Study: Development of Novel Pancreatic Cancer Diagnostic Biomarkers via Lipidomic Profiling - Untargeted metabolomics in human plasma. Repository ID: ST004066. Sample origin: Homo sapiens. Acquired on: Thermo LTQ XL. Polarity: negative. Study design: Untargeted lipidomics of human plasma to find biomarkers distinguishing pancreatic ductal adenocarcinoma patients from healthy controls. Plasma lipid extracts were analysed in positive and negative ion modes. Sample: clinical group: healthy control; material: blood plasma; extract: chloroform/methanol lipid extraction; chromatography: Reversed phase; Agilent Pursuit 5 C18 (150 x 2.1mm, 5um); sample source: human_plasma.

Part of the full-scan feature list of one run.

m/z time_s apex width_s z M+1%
239.1 129 1.9e5 7 - -
91.0 131 1.0e6 8 - -
344.0 131 2.0e5 63 - -
154.9 137 1.2e5 29 - -
257.8 140 2.5e5 26 - -
91.0 142 1.3e6 4 - -
164.9 142 2.0e5 64 - -
255.8 146 2.5e5 26 - -
219.8 146 1.7e5 27 - -
221.8 146 1.2e5 24 - -
91.0 149 5.6e5 8 - -
267.1 152 1.8e5 7 - -
91.0 162 7.0e5 7 - -
242.9 162 9.0e4 3 - -
265.1 163 5.7e5 8 1 11
233.1 164 1.5e5 6 - -
113.0 167 9.8e5 94 - -
91.0 167 5.3e5 2 - -
233.1 167 3.2e5 3 - -
297.2 167 3.0e5 11 - -
105.0 167 1.5e5 54 - -
187.1 167 7.7e4 24 - -
91.0 174 5.9e5 4 - -
175.0 174 2.7e5 63 - -
181.0 174 1.9e5 46 - -
215.2 174 1.1e5 24 - -
243.0 174 1.1e5 21 - -
238.9 174 8.9e4 10 - -
239.1 178 2.4e5 6 - -
309.2 178 1.0e5 6 - -
239.1 181 3.9e5 5 - -
312.2 181 1.6e5 10 - -
311.2 183 8.9e5 10 - -
91.0 185 3.8e5 8 - -
353.2 185 7.3e4 2 - -
391.3 191 6.9e6 6 1 25
427.3 191 2.2e6 5 1 25
429.3 191 6.8e5 5 1 24
91.0 191 4.6e5 4 - -
459.3 191 3.1e5 6 - -
454.3 191 2.8e5 4 - -
449.3 191 2.7e5 6 - -
325.2 198 1.3e6 9 1 19
293.2 198 9.7e5 6 1 14
91.0 198 4.1e5 9 - -
241.2 198 1.4e5 4 - -
250.1 199 1.0e6 6 1 14
181.0 201 1.4e5 32 - -
105.0 202 6.7e4 9 - -
187.1 203 7.1e4 16 - -
215.2 203 6.2e4 10 - -
323.2 206 4.2e5 5 - -
313.1 206 3.6e5 5 - -
315.1 206 1.4e5 4 - -
277.2 206 1.2e5 3 - -
511.3 208 5.5e5 5 1 30
229.2 208 1.4e5 77 - -
297.2 208 1.1e5 43 - -
339.2 210 1.1e6 8 1 19
337.2 210 7.0e4 2 - -
321.2 213 5.2e4 2 - -
243.2 214 1.7e5 39 - -
257.2 216 2.0e5 50 - -
512.3 218 4.3e5 5 1 25
586.3 218 2.2e5 5 - -
502.3 218 9.7e4 2 - -
498.3 219 9.4e4 3 - -
562.3 220 1.5e5 5 - -
321.2 224 1.7e5 5 - -
473.3 225 5.9e5 5 1 28
538.3 225 3.1e5 6 1 26
378.2 225 1.8e5 5 - -
269.2 225 6.9e4 9 - -
249.1 230 3.7e5 5 - -
271.2 232 2.0e5 42 - -
215.2 232 6.8e4 26 - -
612.3 232 1.4e5 4 - -
524.3 233 2.6e5 5 1 29
588.3 233 3.0e5 5 1 28
500.3 235 2.8e5 5 - -
554.3 235 1.4e5 5 - -
295.2 235 1.0e5 2 - -
564.3 236 1.7e6 5 1 28
476.3 237 5.4e5 5 1 24
215.2 237 6.2e4 9 - -
285.2 237 2.5e5 31 - -
187.1 238 9.4e4 39 - -
311.3 238 7.2e4 13 - -
379.2 241 2.5e5 4 - -
369.2 242 8.7e4 3 - -
452.3 242 9.1e4 3 - -
590.3 244 8.9e4 3 - -
566.3 245 7.3e4 4 - -
540.3 249 3.0e6 7 1 27
452.3 249 2.9e5 5 1 19
480.3 249 4.3e4 4 - -
530.3 250 1.5e5 14 1 23
187.1 253 9.4e4 19 - -
297.2 253 1.7e5 6 - -
566.3 255 1.0e6 5 1 30
478.3 255 2.7e5 4 - -
173.1 255 1.6e5 8 - -
229.2 255 1.1e5 22 - -
243.2 255 8.6e4 22 - -
201.1 255 7.9e4 7 - -
301.2 256 2.2e5 4 - -
313.2 256 3.5e5 5 - -
257.2 256 8.8e4 23 - -
325.3 256 7.9e4 18 - -
339.3 256 7.2e4 12 - -
271.2 257 8.8e5 4 1 16
311.3 257 7.9e4 15 - -
277.2 257 1.3e5 3 - -
353.3 257 6.7e4 9 - -
436.3 260 1.0e5 2 - -
524.3 261 6.5e4 2 - -
201.1 262 7.5e4 5 - -
215.2 262 5.7e4 2 - -
465.3 263 1.2e5 7 - -
554.3 263 9.6e4 4 - -
103.0 264 7.3e4 11 - -
249.0 264 5.2e4 3 - -
495.3 265 2.8e5 5 1 31
735.6 267 7.4e4 4 - -
327.2 268 1.4e6 5 1 23
363.2 268 7.1e5 4 1 24
365.2 268 2.2e5 4 - -
395.2 268 9.8e4 3 - -
283.2 268 7.8e4 2 - -
659.5 269 1.5e5 8 - -
187.1 270 7.1e4 2 - -
303.2 272 3.3e5 4 - -
479.4 272 1.3e5 7 - -
509.3 272 1.1e5 3 - -
349.3 273 8.7e5 3 1 19
113.0 273 4.7e5 21 - -
359.3 274 1.9e5 3 - -
279.2 275 7.4e5 3 - -
327.3 275 3.9e5 14 - -
313.3 275 3.6e5 25 - -
299.3 275 3.1e5 5 - -
325.3 275 1.0e5 7 - -
367.3 275 8.9e4 2 - -
341.3 276 4.3e5 13 1 22
568.4 277 1.3e6 6 1 30
480.3 277 3.1e5 4 - -
329.2 277 1.3e5 3 - -
558.3 277 7.8e4 4 - -
250.1 277 8.0e4 6 - -
173.1 280 1.4e5 11 - -
229.2 280 1.0e5 11 - -
187.1 280 8.9e4 7 - -
201.1 280 8.5e4 9 - -
215.2 280 6.9e4 7 - -
465.3 281 1.4e6 6 1 30
243.2 282 9.5e4 11 - -
257.2 282 8.7e4 12 - -
187.1 282 8.0e4 11 - -
493.4 282 7.9e4 5 - -
299.3 286 3.0e5 7 - -
479.3 286 8.5e4 4 - -
103.0 286 5.5e4 2 - -
441.3 289 1.2e5 3 - -
355.3 290 4.3e5 12 1 19
341.3 290 4.2e5 12 - -
255.2 290 3.7e5 3 - -
313.3 290 2.1e5 15 - -
367.3 290 1.3e5 10 - -
353.3 290 1.3e5 11 - -
339.3 290 1.3e5 9 - -
381.3 290 1.2e5 12 - -
297.2 290 1.1e5 5 - -
160.8 290 9.4e4 3 - -
369.3 290 3.0e5 5 - -
325.3 290 1.6e5 6 - -
328.3 290 1.0e5 7 - -
473.3 293 4.4e5 4 - -
369.3 294 3.2e5 3 - -
281.2 295 8.1e5 3 1 20
383.4 295 2.0e5 15 - -
342.3 295 9.6e4 10 - -
395.3 295 9.3e4 9 - -
317.2 295 1.9e5 4 - -
113.0 296 7.2e5 22 - -
369.3 296 2.9e5 5 - -
181.0 296 1.7e5 12 - -
397.4 296 1.6e5 6 - -
249.0 296 1.2e5 13 - -
425.4 296 1.2e5 4 - -
493.3 296 1.1e5 5 - -
297.2 296 9.3e4 2 - -
334.3 297 1.8e5 3 - -
393.3 297 2.6e5 4 - -
271.2 297 7.0e4 24 - -
139.0 298 6.0e4 4 - -
243.2 299 7.5e4 4 - -
229.2 299 8.7e4 16 - -
257.2 299 7.8e4 23 - -
201.1 300 7.3e4 17 - -
173.1 301 1.0e5 11 - -
377.3 303 1.2e6 5 1 20
379.3 303 3.9e5 5 1 19
387.3 303 1.9e5 5 - -
404.3 303 1.4e5 5 - -
103.0 303 7.5e4 13 - -
346.2 304 2.9e5 5 1 20
564.3 305 2.7e5 5 1 36
187.1 306 6.5e4 13 - -
313.3 306 4.8e4 9 - -
173.1 309 8.1e4 11 - -
411.4 310 6.4e4 4 - -
447.4 311 8.6e4 7 - -
229.2 313 6.3e4 11 - -
465.3 313 5.2e4 8 - -
215.2 313 5.2e4 6 - -
377.3 313 5.0e4 7 - -
215.1 313 4.9e4 15 - -
419.3 316 8.5e4 16 - -
391.3 316 7.4e4 15 - -
405.3 316 7.3e4 16 - -
433.3 316 7.0e4 13 - -
397.4 323 1.4e5 11 - -
283.3 323 1.4e5 4 - -
591.4 323 1.1e5 4 - -
411.4 323 1.1e5 14 - -
139.0 323 8.0e4 52 - -
319.2 323 7.4e4 3 - -
344.0 323 6.1e4 11 - -
381.3 323 6.1e4 4 - -
367.3 323 4.4e4 3 - -
369.3 324 1.6e5 8 1 38
372.3 324 2.4e5 5 - -
374.3 325 7.1e4 2 - -
353.3 326 9.8e4 6 - -
425.4 326 5.5e4 7 - -
369.3 326 1.6e5 9 - -
299.3 326 7.7e4 29 - -
313.3 326 7.0e4 18 - -
229.1 326 6.6e4 8 - -
243.2 328 7.6e4 5 - -
257.2 328 7.3e4 9 - -
271.2 328 6.7e4 8 - -
215.2 328 5.2e4 4 - -
173.1 329 8.6e4 7 - -
229.2 329 7.9e4 9 - -
187.1 329 6.7e4 3 - -
201.1 329 6.1e4 3 - -
201.1 329 5.8e4 47 - -
173.1 330 6.3e4 8 - -
243.2 330 8.6e4 37 - -
187.1 331 1.1e5 11 - -
165.0 331 7.0e4 53 - -
215.1 331 6.7e4 9 - -
344.0 332 4.4e4 32 - -
405.3 333 1.4e5 5 - -
391.3 333 7.4e4 5 - -
377.3 333 4.0e4 2 - -
419.3 333 1.0e5 7 - -
433.3 333 9.6e4 7 - -
447.4 333 8.5e4 6 - -
885.5 337 2.0e5 10 1 48
91.0 337 4.5e4 11 - -
861.5 341 4.5e4 10 - -
213.0 342 3.6e4 31 - -
271.2 350 3.9e4 10 - -
355.3 351 5.6e4 9 - -
381.3 353 3.6e4 3 - -
117.0 356 3.5e4 20 - -
181.0 358 5.0e4 30 - -
271.2 358 4.4e4 13 - -
103.0 360 4.4e4 15 - -
257.2 363 5.5e4 15 - -
293.2 364 3.3e4 33 - -
425.4 364 3.3e4 32 - -
719.5 368 1.1e5 7 1 44
173.1 368 8.8e4 23 - -
327.3 368 3.7e4 40 - -
257.2 369 5.7e4 18 - -
271.2 369 5.4e4 35 - -
643.6 369 7.0e4 5 - -
201.1 370 6.1e4 37 - -
215.2 370 4.8e4 45 - -
229.2 371 6.9e4 40 - -
243.2 371 6.0e4 60 - -
745.5 374 1.3e5 7 1 40
173.1 377 1.0e5 9 - -
169.0 377 2.8e4 54 - -
215.2 380 5.3e4 18 - -
213.0 380 3.3e4 56 - -
229.2 381 6.7e4 16 - -
201.1 381 6.5e4 19 - -
173.1 381 1.1e5 10 - -
341.3 381 2.9e4 22 - -
181.0 383 3.1e4 14 - -
257.2 384 5.3e4 14 - -
733.5 388 3.8e4 5 - -
173.1 390 1.2e5 5 - -
145.1 390 4.6e4 42 - -
187.1 390 7.2e4 53 - -
159.1 391 4.4e4 46 - -
383.4 392 3.6e4 5 - -
138.0 392 3.2e4 33 - -
824.5 396 9.1e4 8 1 51
239.1 401 2.2e4 13 - -
250.1 403 1.4e5 21 - -
826.6 403 3.5e4 6 - -
800.5 404 4.7e4 7 1 46
747.6 409 2.8e5 8 1 46
737.5 409 1.2e4 5 - -
395.4 409 1.1e4 4 - -
367.4 409 1.2e4 3 - -
850.6 415 7.4e4 8 1 53
762.5 417 1.5e4 5 - -
773.6 418 1.5e4 4 - -
187.1 419 1.9e4 11 - -
776.5 419 1.7e4 6 - -
299.3 419 1.2e4 17 - -
826.6 422 1.2e5 8 1 48
582.5 423 1.3e4 4 - -
233.2 426 8.6e3 8 - -
852.6 427 1.0e4 8 - -
802.6 433 1.6e5 12 1 46
115.8 435 1.0e4 6 - -
251.1 437 1.9e4 39 - -
746.5 437 1.6e4 5 - -
828.6 441 5.4e4 22 - -
187.1 441 2.9e4 13 - -
257.2 442 2.5e4 12 - -
215.2 442 1.9e4 11 - -
138.0 442 1.9e4 8 - -
852.6 445 2.7e4 5 - -
722.5 450 2.9e5 5 1 44
764.5 450 2.9e4 3 - -
257.2 451 2.9e4 11 - -
439.4 451 2.5e4 3 - -
423.4 452 4.4e4 9 - -
395.4 453 5.6e4 10 - -
409.4 453 5.2e4 9 - -
437.4 453 4.0e4 7 - -
285.2 453 3.3e4 11 - -
451.4 453 3.1e4 4 - -
748.5 454 6.4e5 7 1 44
113.0 454 5.7e5 8 - -
299.3 454 3.7e4 6 - -
327.3 454 3.1e4 7 - -
271.2 455 3.1e4 18 - -
369.3 455 2.2e4 6 - -
381.4 456 5.7e4 9 - -
344.0 456 4.8e4 9 - -
299.3 456 3.4e4 4 - -
327.3 456 3.3e4 6 - -
355.3 456 3.1e4 12 - -
698.5 457 1.2e5 5 1 43
243.2 457 3.4e4 14 - -
341.3 457 2.9e4 13 - -
187.1 458 3.1e4 17 - -
724.5 458 2.9e4 3 - -
229.2 458 2.6e4 3 - -
299.3 458 2.6e4 8 - -
215.1 458 2.3e4 4 - -
201.1 458 2.1e4 4 - -
812.6 461 1.6e4 4 - -
187.1 463 2.8e4 13 - -
138.0 463 2.0e4 7 - -
201.1 463 2.6e4 9 - -
131.1 463 1.2e4 12 - -
775.6 464 5.6e4 7 1 46
215.2 464 2.0e4 10 - -
778.6 467 1.9e4 6 - -
878.6 468 2.3e4 7 1 60
146.6 471 7.9e3 4 - -
804.6 474 1.1e5 11 1 47
854.6 482 6.3e4 10 1 52
250.1 486 1.2e5 111 - -
831.6 492 5.3e4 16 1 26
830.6 496 1.0e5 17 - -
251.1 498 2.0e4 41 - -
239.1 503 1.6e4 44 - -
173.1 503 7.1e4 7 - -
201.1 504 4.0e4 11 - -
173.1 507 8.8e4 14 - -
243.2 507 3.8e4 22 - -
215.2 507 3.7e4 11 - -
293.2 507 2.1e4 11 - -
181.0 507 2.2e4 6 - -
750.5 513 4.8e4 10 1 49
91.0 513 3.0e4 8 - -
239.1 513 2.0e4 7 - -
856.6 517 5.1e4 14 1 53
251.1 517 1.6e4 8 - -
201.1 520 3.7e4 7 - -
173.1 521 7.6e4 3 - -
215.2 522 3.2e4 21 - -
201.1 523 4.5e4 7 - -
173.1 528 9.9e4 11 - -
215.2 528 4.2e4 25 - -
293.2 528 2.3e4 32 - -
341.3 529 1.9e4 35 - -
327.3 533 2.2e4 52 - -
103.0 534 2.2e4 21 - -
